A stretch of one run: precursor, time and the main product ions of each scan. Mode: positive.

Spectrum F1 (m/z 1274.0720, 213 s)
230.1133,63
261.0887,40
366.1418,100
1197.8929,41
1211.1389,38
1250.9658,64
1252.1625,42
1253.4247,58
1271.9512,72
1274.0767,80

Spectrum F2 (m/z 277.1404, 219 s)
80.9482,5
150.0685,7
201.0460,7
210.9062,7
212.9409,5
248.0949,5
275.2692,6
277.1385,100

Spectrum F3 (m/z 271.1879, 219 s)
95.0845,5
175.0152,4
226.1912,6
255.1569,5
271.1870,100

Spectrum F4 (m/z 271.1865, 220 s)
82.9252,6
83.0219,7
195.1468,10
220.8932,7
251.2039,5
254.2463,6
255.1545,14
260.7661,4
271.1880,100

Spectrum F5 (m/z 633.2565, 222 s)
229.0990,8
255.1091,13
255.1493,10
285.1197,9
299.1375,63
300.1404,17
427.1474,11
430.1668,9
515.2185,10
633.2505,100

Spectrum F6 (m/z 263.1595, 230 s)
83.0196,12
179.0958,10
181.9351,11
227.8639,7
263.1605,100

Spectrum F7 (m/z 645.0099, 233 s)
265.0682,71
301.1565,98
356.9575,93
424.9501,78
484.8175,81
494.2852,78
495.1570,98
601.2590,100
604.9476,63
615.1493,68

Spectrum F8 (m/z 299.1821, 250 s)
133.1023,10
145.0999,12
153.1271,10
193.0838,12
221.1487,8
253.1791,9
256.9631,11
261.0953,9
271.1406,7
299.1817,100

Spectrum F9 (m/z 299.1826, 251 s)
115.0673,10
119.0846,12
121.0999,11
122.1044,11
198.9960,12
235.0693,10
238.8879,12
253.1738,16
254.1902,10
299.1797,100

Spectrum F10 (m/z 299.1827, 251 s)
95.0863,10
176.1514,10
186.8817,8
202.8403,6
223.1298,11
235.2102,10
253.1763,11
257.2461,6
265.1469,8
299.1827,100

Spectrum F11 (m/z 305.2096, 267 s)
160.0796,7
177.0119,5
222.2784,9
229.8819,8
249.1051,11
263.0945,11
281.0484,8
284.9995,9
305.2084,100

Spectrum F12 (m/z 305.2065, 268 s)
134.9987,9
151.1486,10
192.9147,7
262.7909,8
269.2547,17
303.3094,6
305.2069,100

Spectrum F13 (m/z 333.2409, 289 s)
80.9501,8
141.0886,9
162.9025,8
240.2329,7
246.8519,9
261.1787,11
274.8272,11
311.8737,7
331.2208,21
333.2388,100

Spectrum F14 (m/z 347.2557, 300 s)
112.0970,9
149.1260,5
198.0394,8
212.1457,17
282.8427,12
302.0150,12
317.1821,13
323.9116,10
329.2533,7
347.2562,100

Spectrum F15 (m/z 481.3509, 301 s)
151.1075,12
319.2284,13
339.2564,21
369.2617,14
416.6733,17
423.7682,13
430.3249,12
479.3260,23
479.3636,18
481.3466,100

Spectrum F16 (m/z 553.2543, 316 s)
95.0824,12
203.1373,13
249.1416,12
361.2364,30
376.3295,15
385.2479,12
437.2077,18
550.6309,94
551.6286,58
553.2542,100

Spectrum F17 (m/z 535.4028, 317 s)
123.1160,33
135.1182,54
189.1187,39
257.1887,31
339.2509,100
365.2671,31
404.2740,35
501.3865,69
521.4169,37
533.3770,61

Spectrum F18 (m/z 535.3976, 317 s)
161.1014,13
211.1700,12
299.2842,17
339.2498,22
340.2623,16
363.2857,16
389.2592,12
503.4186,20
533.3741,22
535.4020,100

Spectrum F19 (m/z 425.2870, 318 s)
90.9754,4
96.0402,4
138.9073,7
152.0672,5
216.0696,5
305.2461,6
329.1738,5
336.3260,5
379.3526,5
425.2854,100

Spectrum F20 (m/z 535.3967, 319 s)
259.2107,16
339.2501,67
340.2542,14
385.3138,16
389.3747,11
501.3657,13
519.4025,12
521.5587,12
533.3813,27
535.3912,100

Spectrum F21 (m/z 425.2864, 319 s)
149.1292,8
159.0847,7
171.0060,12
288.8355,10
313.7590,9
317.2554,6
388.3235,7
391.2642,7
405.3530,9
425.2844,100

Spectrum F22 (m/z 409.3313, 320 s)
82.9452,11
90.9747,10
115.0723,12
261.9025,9
277.2020,10
352.8756,15
376.2664,11
389.3377,12
393.2936,9
409.3284,100

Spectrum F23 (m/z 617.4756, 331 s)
227.9224,13
299.2549,14
351.9598,10
393.9742,14
477.9853,10
540.0058,36
558.0181,19
614.4483,38
615.4586,100
617.4808,76

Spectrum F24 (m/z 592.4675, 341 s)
151.1450,39
279.2271,40
391.3585,39
403.3596,38
435.3525,45
559.4783,69
575.4680,51
577.4855,100
589.4448,67
592.4733,86

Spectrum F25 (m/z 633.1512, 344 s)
223.0635,7
275.2310,5
355.0676,8
356.0622,7
371.1036,14
373.1017,9
615.4564,7
619.2748,6
631.4582,11
633.1514,100

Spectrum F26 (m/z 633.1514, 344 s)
207.0292,6
266.9892,6
268.9998,5
331.0977,6
355.0767,5
371.1021,10
372.1105,4
521.3184,4
631.4667,10
633.1500,100

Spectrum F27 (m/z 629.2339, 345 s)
297.0867,9
331.1020,100
332.1040,14
343.1084,20
355.0690,21
371.1039,21
372.0971,11
373.0974,8
627.4131,7
629.2367,43

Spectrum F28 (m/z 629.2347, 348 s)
189.0090,6
283.1080,6
331.1039,100
332.1075,30
343.1069,48
344.1055,6
393.1862,6
584.2812,8
627.4520,8
629.2335,54

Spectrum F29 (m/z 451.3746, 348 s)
109.1001,9
121.0983,7
141.1632,8
179.1749,5
197.1487,6
293.2119,6
417.3779,9
449.1293,5
449.3327,9
451.3754,100

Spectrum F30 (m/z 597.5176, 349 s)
391.3637,23
405.3758,23
435.3470,31
559.4730,54
560.4755,30
577.4855,100
578.4904,41
579.5021,21
594.4761,58
595.4764,23

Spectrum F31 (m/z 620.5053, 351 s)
337.2336,21
338.2375,5
339.2489,16
340.2507,6
415.9706,5
477.9917,9
540.0048,15
558.0220,9
617.4761,100
618.4785,41

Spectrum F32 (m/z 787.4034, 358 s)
163.1416,6
617.4744,13
618.4824,6
619.4972,100
620.4969,37
621.4963,17
622.4614,6
649.8613,10
715.4346,5
721.4011,8

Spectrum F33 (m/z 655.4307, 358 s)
281.2478,11
373.1830,21
374.1853,16
376.1939,12
389.1808,32
391.1957,100
393.1967,14
507.3330,14
653.4301,26
655.4288,18

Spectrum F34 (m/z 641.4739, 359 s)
115.9540,9
287.9108,9
325.1327,10
361.2303,49
362.2251,13
603.2930,9
638.6100,10
639.3702,11
639.4564,12
641.4667,100

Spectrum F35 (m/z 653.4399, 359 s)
184.8894,18
201.0089,15
361.2271,16
371.1667,34
373.1909,30
389.1794,24
391.1990,100
392.2110,22
394.1970,12
615.4641,41

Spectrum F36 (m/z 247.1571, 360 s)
80.9471,5
124.0218,6
124.0857,100
125.0905,14
130.9563,3
204.8571,4
222.8681,6

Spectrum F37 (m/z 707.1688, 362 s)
192.9148,5
238.8971,5
357.0520,5
431.0922,9
457.8384,5
470.0641,6
603.6558,6
625.1727,6
646.4293,6
707.1721,100

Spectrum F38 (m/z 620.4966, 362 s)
339.2509,76
340.2556,22
393.9674,17
415.9827,14
455.9893,32
477.9889,32
540.0060,82
558.0214,25
617.4822,34
620.4962,100

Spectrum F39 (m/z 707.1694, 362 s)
171.1153,2
223.0659,3
297.0805,2
300.0757,2
371.0988,4
372.0928,2
431.0906,2
433.0861,2
447.1287,2
707.1692,100

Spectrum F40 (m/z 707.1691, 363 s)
225.0614,5
299.0609,5
355.0727,8
356.0663,6
357.0649,7
371.1030,7
372.0996,4
373.0949,4
430.0828,5
707.1705,100

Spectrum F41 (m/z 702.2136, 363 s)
223.0621,50
281.0531,26
299.0576,34
341.0193,40
355.0691,53
371.1050,100
372.0999,34
429.0945,51
445.1187,43
663.4427,39

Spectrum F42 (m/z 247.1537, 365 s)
80.9497,13
124.0856,100
125.0915,17
148.0851,26
163.9605,6
165.1133,5
206.1155,7
228.1313,6
235.8883,4

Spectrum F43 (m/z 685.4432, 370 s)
175.0048,9
175.0317,10
206.8958,9
222.0077,9
276.8116,12
468.6888,11
511.4425,8
521.3669,9
636.7637,9
685.4417,100

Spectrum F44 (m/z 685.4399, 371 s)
249.0527,10
310.3016,8
313.2128,7
314.7766,13
327.8835,12
391.7543,9
396.9868,7
460.6871,8
598.6938,8
685.4417,100

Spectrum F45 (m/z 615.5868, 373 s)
197.0746,39
223.8811,36
228.9035,36
299.3011,35
329.9610,40
338.2326,35
350.1845,35
559.5063,100
560.5157,60
613.4401,39

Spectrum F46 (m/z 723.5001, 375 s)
336.9917,4
551.3326,7
607.3876,8
608.3900,7
663.4670,11
664.4606,19
685.4369,100
686.4443,46
687.4348,4
720.5686,4

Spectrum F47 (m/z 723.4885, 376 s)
496.2711,4
551.3450,4
552.3315,3
607.3936,4
608.3966,5
663.4541,11
664.4534,8
685.4375,100
686.4373,29
687.4373,6

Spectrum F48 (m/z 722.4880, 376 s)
495.2644,6
496.2700,7
551.3369,6
607.3889,9
608.3956,7
663.4501,18
664.4592,10
685.4361,100
686.4367,27
687.4387,5

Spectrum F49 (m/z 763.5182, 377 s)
100.1074,8
101.0695,100
102.0737,13
180.8738,7
373.0599,7
452.7446,7
545.9993,7
625.5229,7
746.4526,8
763.5084,14

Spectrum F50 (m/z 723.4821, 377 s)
495.2697,3
496.2638,2
551.3400,4
607.3937,7
663.4611,11
664.4630,5
685.4354,100
686.4375,29
687.4429,7

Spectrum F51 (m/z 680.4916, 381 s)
495.2617,18
517.2582,25
551.3370,32
607.3896,20
608.3824,29
644.4444,21
663.4559,100
664.4675,27
665.4582,29
670.2737,20

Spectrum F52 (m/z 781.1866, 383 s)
223.0594,7
252.0170,3
283.0492,3
299.0638,5
300.0529,3
355.0743,6
371.1073,4
431.0791,3
447.1236,4
781.1885,100

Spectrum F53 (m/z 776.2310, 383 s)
223.0623,53
299.0620,52
355.0679,100
360.0296,59
371.1018,74
372.0995,83
373.1055,47
429.0816,53
445.1187,94
504.1061,53

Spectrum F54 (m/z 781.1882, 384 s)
281.8446,4
297.0909,6
299.0630,9
357.0701,9
361.0330,4
371.1015,18
372.1044,7
373.0988,9
429.0777,4
781.1927,100

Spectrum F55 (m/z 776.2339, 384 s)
223.0618,34
299.0569,37
355.0670,91
356.0680,45
371.0992,100
372.0988,38
429.0919,38
430.0931,31
447.1204,36
503.0957,28

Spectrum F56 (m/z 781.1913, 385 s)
297.0854,7
356.0709,4
357.0696,5
360.0523,5
371.1174,5
372.0930,9
373.0990,5
445.1164,8
779.5295,5
781.1882,100

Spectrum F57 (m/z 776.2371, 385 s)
223.0699,20
281.0478,18
342.7747,24
355.0678,100
359.0330,18
371.1012,29
372.1097,39
429.0840,24
445.1231,32
446.1169,23

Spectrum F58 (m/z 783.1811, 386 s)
118.0821,6
223.0612,4
353.2629,5
374.1047,8
572.0662,5
738.0348,6
781.0676,6
781.1176,7
781.1869,100
783.1873,64

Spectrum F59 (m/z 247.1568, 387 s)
124.0866,100
125.0901,18
148.0860,7
149.0879,5
162.9075,5
189.1105,6
206.1404,5
218.8843,5
230.1477,5
232.8848,4

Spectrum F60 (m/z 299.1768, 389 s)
137.1347,100
143.0122,76
162.1334,76
221.2259,64

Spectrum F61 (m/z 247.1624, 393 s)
80.9473,11
82.9452,3
124.0859,100
125.0894,14
148.0875,8
189.1066,5
206.1304,7
217.8882,3
240.8735,5

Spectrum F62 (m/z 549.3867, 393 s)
193.0143,60
216.9135,60
298.3374,60
302.8248,96
316.1804,62
381.2812,74
384.1667,64
413.2520,68
507.8521,64
549.3848,100

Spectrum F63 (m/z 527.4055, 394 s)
80.9483,27
82.9470,12
175.9523,10
190.8987,100
198.8577,10
258.9232,12
316.8489,13
319.9422,11
426.9303,11
523.1778,15

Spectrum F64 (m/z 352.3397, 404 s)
75.0257,40
91.0556,11
93.0357,16
99.0614,20
127.0911,14
145.1022,19
310.3052,16
329.3236,100
335.2653,13
352.3425,38

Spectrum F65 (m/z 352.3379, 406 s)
75.0282,13
87.0609,11
93.0343,21
99.0601,11
153.1656,12
251.1295,13
296.1155,11
311.3018,19
329.3233,100
330.3275,45

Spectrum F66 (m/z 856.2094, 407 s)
208.9115,10
315.8953,10
342.0267,13
356.0677,13
371.0970,22
373.0986,17
373.1275,14
430.1006,20
462.8518,11
856.2126,100

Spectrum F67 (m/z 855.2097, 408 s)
282.0470,8
299.0605,11
355.0682,21
356.0702,22
357.0714,14
371.1042,22
372.1051,15
373.1039,14
446.1200,9
855.2110,100

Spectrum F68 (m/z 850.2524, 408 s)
266.9991,28
281.0489,25
297.0786,21
299.0620,29
355.0694,100
356.0707,28
371.1028,81
372.0975,26
429.0949,21
445.1141,32

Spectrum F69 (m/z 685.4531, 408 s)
80.9461,91
339.1310,93
370.9043,72
443.1422,89
461.2578,100
472.7755,76
502.0760,93
521.7277,80
646.9595,76
683.4485,74

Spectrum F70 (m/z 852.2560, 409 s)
223.0622,47
225.0473,22
299.0618,28
355.0694,100
356.0744,42
359.0202,29
371.1001,68
373.1059,26
445.1239,58
446.1240,25

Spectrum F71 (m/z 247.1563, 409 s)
80.9471,14
124.0867,100
125.0910,7
126.0914,3
148.0909,8
160.0234,6
181.9667,4
190.1050,5
206.1414,5
245.1465,3

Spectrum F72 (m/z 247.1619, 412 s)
80.9451,6
124.0867,100
125.0891,14
163.9644,7
182.9647,5
184.8899,6
189.1093,13
206.1390,6
230.1438,7
247.1619,13

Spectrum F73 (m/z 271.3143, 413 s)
102.1266,67
134.9905,100
158.9620,100
160.9769,67
167.0349,77
189.1186,85

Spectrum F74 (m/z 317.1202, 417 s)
80.9477,89
82.9440,40
90.9751,22
148.9347,14
158.9587,9
198.8577,11
205.1064,8
256.2673,7
315.1720,10
317.1193,100

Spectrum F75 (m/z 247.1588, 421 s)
80.9442,5
124.0867,100
125.0849,9
159.1072,7
164.8973,5
165.1120,5
189.9889,5
190.0117,6
206.1444,11
237.8938,6

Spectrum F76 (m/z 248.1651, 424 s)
80.9480,8
107.0599,5
124.0850,100
125.0892,9
125.9287,4
148.0830,8
165.1115,6
206.1409,18
238.8952,7
248.1658,7

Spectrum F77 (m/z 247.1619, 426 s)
124.0867,100
125.0880,13
138.9035,3
165.1217,5
189.1105,5
205.9826,2
206.1362,3
208.1491,2
247.1651,11

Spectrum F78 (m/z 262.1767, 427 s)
80.9467,12
90.9745,22
189.0918,10
202.8580,9
205.0723,12
256.8925,5
262.1800,100

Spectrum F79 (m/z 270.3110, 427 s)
131.8601,84
139.0780,58
168.9875,36
184.2044,100
186.2168,82
187.2254,47
208.8964,44
210.9731,49

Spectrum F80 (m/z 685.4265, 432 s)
80.9491,91
140.0661,95
210.1139,89
256.8250,95
295.9406,84
405.7433,93
408.0317,84
452.8905,100
558.9944,82
587.7265,89

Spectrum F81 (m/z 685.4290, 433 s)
208.9141,54
289.3249,65
291.1937,64
295.0963,71
323.8749,57
355.0673,52
386.9731,55
399.9869,54
514.7730,52
683.4327,100

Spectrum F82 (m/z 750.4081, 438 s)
200.9521,15
225.8694,13
295.9178,16
442.8927,15
515.9197,13
584.8248,14
709.3832,100
710.3845,67
711.3774,16
712.3776,33

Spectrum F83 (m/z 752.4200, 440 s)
82.9395,7
315.0572,9
316.9480,7
323.1213,5
503.8340,7
709.3792,100
710.3791,51
711.3829,59
712.3865,26
748.0457,8

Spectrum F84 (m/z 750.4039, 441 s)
216.9212,13
343.2099,7
663.7681,8
693.3521,19
694.3445,9
695.3510,7
709.3804,100
710.3826,43
711.3900,49
712.3772,28

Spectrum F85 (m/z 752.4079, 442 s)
184.8876,7
219.0954,8
521.2189,8
693.3505,15
695.3566,8
709.3793,100
710.3799,43
711.3777,26
712.3788,15
713.4126,10

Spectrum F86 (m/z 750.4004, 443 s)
219.0906,9
301.0166,6
331.1542,7
488.8805,6
693.3369,25
709.3802,100
710.3829,50
711.3793,43
712.3891,9
713.3884,8

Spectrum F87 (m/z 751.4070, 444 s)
219.0866,11
487.1791,12
693.3430,23
695.3459,14
696.3420,13
709.2084,14
709.3821,100
710.3827,43
711.3754,66
712.3788,24

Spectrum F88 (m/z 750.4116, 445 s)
158.9637,11
216.9199,10
226.9515,8
299.0268,11
693.3499,9
695.3393,9
709.3794,100
710.3872,51
711.3774,58
712.3876,9

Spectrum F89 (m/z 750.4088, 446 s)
158.9636,21
226.9479,12
237.1048,18
410.7543,14
639.2787,14
693.3531,30
695.3679,19
709.3734,100
710.3865,77
711.3733,38

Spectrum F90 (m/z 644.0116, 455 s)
284.8820,9
295.9042,13
305.3064,9
352.6806,10
365.8080,11
383.6559,9
574.8120,11
599.6476,9
606.6882,11
644.0152,100

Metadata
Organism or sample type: Homo sapiens
Instrument: maXis
Dataset: DrugMetabolism
Keywords: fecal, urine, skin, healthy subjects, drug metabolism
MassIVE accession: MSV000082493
